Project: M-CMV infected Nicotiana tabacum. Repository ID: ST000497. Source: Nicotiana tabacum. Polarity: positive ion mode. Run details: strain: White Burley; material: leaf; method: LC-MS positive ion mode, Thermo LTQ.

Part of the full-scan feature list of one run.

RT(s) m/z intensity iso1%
79 434.1 1.3e4 -
79 265.5 1.0e4 -
79 295.2 1.0e4 -
79 447.2 9.1e3 -
79 290.1 2.5e4 -
79 184.1 2.1e4 -
79 515.5 2.0e4 39
79 221.2 2.1e4 -
79 288.1 2.0e4 -
79 148.1 1.9e4 -
79 286.3 1.3e4 -
79 291.1 1.1e4 -
79 219.1 1.1e4 -
79 289.1 1.1e4 -
79 260.2 9.2e3 -
80 341.0 3.4e4 25
80 274.2 3.0e4 -
80 160.3 2.9e4 -
80 146.4 2.8e4 -
80 413.4 2.4e4 -
80 214.1 2.1e4 -
80 259.1 2.1e4 -
80 305.2 1.0e4 -
81 462.1 1.7e4 -
81 249.2 1.5e4 -
81 312.2 1.5e4 -
81 315.1 1.1e4 -
81 244.1 1.1e4 -
81 269.2 9.9e3 -
81 416.0 3.5e4 43
81 121.1 2.7e4 -
81 208.1 2.4e4 -
81 509.0 2.3e4 19
81 477.1 2.2e4 39
81 377.9 2.0e4 -
81 795.2 1.6e4 -
81 270.2 1.5e4 -
81 470.2 1.5e4 47
81 346.2 1.3e4 -
81 424.1 1.1e4 -
81 275.2 1.1e4 -
81 348.1 1.0e4 -
81 390.2 8.8e3 -
82 318.1 2.3e4 -
82 82.8 2.3e4 -
82 464.1 1.3e4 35
82 319.2 1.1e4 -
82 609.3 1.0e4 -
82 612.2 9.8e3 51
82 357.3 3.1e4 -
82 368.1 2.4e4 34
82 366.3 2.3e4 -
82 189.2 2.0e4 -
82 209.4 1.7e4 -
82 359.1 1.6e4 -
82 317.1 1.5e4 -
82 358.3 1.4e4 -
82 610.3 1.3e4 -
82 374.4 1.3e4 -
82 363.2 1.2e4 37
82 142.1 5.4e4 -
82 375.0 2.9e4 -
82 286.2 1.5e4 -
82 343.1 9.3e3 -
83 425.9 2.8e4 19
83 375.3 2.2e4 -
83 306.3 1.0e4 -
83 178.1 9.0e3 -
83 578.0 8.8e3 -
83 113.0 3.9e4 -
83 177.2 3.3e4 -
83 599.5 3.2e4 32
83 262.0 2.8e4 -
83 241.2 2.4e4 -
83 174.1 2.1e4 -
83 314.1 1.7e4 -
83 511.1 1.6e4 23
83 375.9 1.3e4 -
83 344.1 1.2e4 -
83 487.1 1.1e4 -
83 114.1 1.1e4 -
83 263.2 1.0e4 -
83 630.2 8.8e3 63
84 441.0 4.1e4 27
84 260.2 1.9e4 -
84 248.0 1.5e4 -
84 156.1 1.0e4 -
84 193.0 3.1e4 -
84 175.1 1.1e4 -
84 233.2 1.0e4 -
85 261.2 3.2e4 -
85 330.2 2.8e4 -
85 353.7 1.7e4 -
85 281.1 1.0e4 -
85 255.3 9.3e3 -
86 119.0 3.1e4 -
86 221.2 1.5e4 -
86 141.1 1.3e4 -
86 284.2 1.3e4 -
86 268.0 1.2e4 -
86 684.2 1.2e4 43
86 230.2 8.8e3 -
86 242.1 1.0e4 -
87 226.1 2.6e4 -
87 236.1 1.9e4 -
87 296.1 1.3e4 -
87 218.1 8.9e3 -
87 392.0 2.4e4 -
87 291.3 2.1e4 32
87 318.4 1.5e4 -
87 478.3 1.4e4 31
87 253.1 1.2e4 -
87 286.2 2.0e4 -
87 396.9 1.4e4 21
88 410.0 3.3e4 36
88 263.1 2.9e4 -
88 214.2 1.9e4 -
88 322.2 1.6e4 -
88 306.4 1.5e4 -
88 262.2 1.1e4 -
88 86.1 1.0e4 -
88 264.1 9.1e3 -
88 192.1 1.6e4 -
88 303.5 1.5e4 -
88 409.4 1.4e4 -
88 154.1 1.0e4 -
89 304.2 4.9e4 -
89 475.5 1.4e4 -
89 209.3 1.1e4 -
89 474.6 9.5e3 -
89 254.1 9.3e3 -
90 200.1 2.6e4 -
90 284.1 3.4e4 -
90 314.2 1.7e4 -
90 328.2 1.2e4 -
90 446.2 9.2e3 -
90 333.3 2.1e4 27
90 445.1 1.6e4 -
90 289.2 1.5e4 -
90 431.2 1.3e4 -
91 208.0 4.7e4 -
91 252.2 2.9e4 -
91 524.8 1.5e4 29
91 296.9 1.1e4 -
91 457.3 9.4e3 43
91 369.1 9.1e3 -
91 157.1 5.0e4 -
91 89.1 4.0e4 -
91 368.2 2.3e4 19
91 421.0 2.0e4 34
91 327.0 1.5e4 -
91 218.4 1.5e4 -
91 501.3 1.4e4 -
91 502.3 9.8e3 -
91 315.2 8.8e3 -
92 367.2 2.4e4 -
92 263.1 1.7e4 -
92 410.1 1.5e4 -
92 219.2 1.3e4 -
92 387.2 1.1e4 -
92 346.2 2.5e4 21
92 337.3 2.4e4 -
92 154.1 1.0e4 -
92 479.0 1.0e4 -
92 695.0 9.7e3 60
92 300.2 2.3e4 -
92 241.2 1.3e4 -
92 360.3 1.1e4 -
93 229.2 2.6e4 -
93 567.1 2.2e4 -
93 450.9 1.7e4 39
93 306.2 1.2e4 -
93 176.1 1.1e4 -
94 680.1 3.7e4 25
94 566.9 1.9e4 -
94 314.1 1.7e4 -
94 224.1 1.7e4 -
94 552.3 1.5e4 48
94 446.2 1.4e4 -
94 375.3 1.3e4 39
94 236.1 1.0e4 -
94 447.2 9.2e3 -
94 295.2 1.1e4 -
94 80.2 1.1e4 -
95 302.2 1.4e4 -
95 319.2 1.3e4 -
95 207.1 9.5e3 -
95 95.4 2.3e4 -
95 304.1 5.4e4 -
95 152.1 4.6e4 -
95 189.1 2.4e4 -
95 294.1 2.0e4 -
95 239.2 1.0e4 -
96 210.0 3.4e4 -
96 144.1 1.8e4 -
96 146.1 1.7e4 -
96 257.2 1.3e4 -
96 324.1 1.2e4 -
96 301.3 1.2e4 -
96 281.1 1.0e4 -
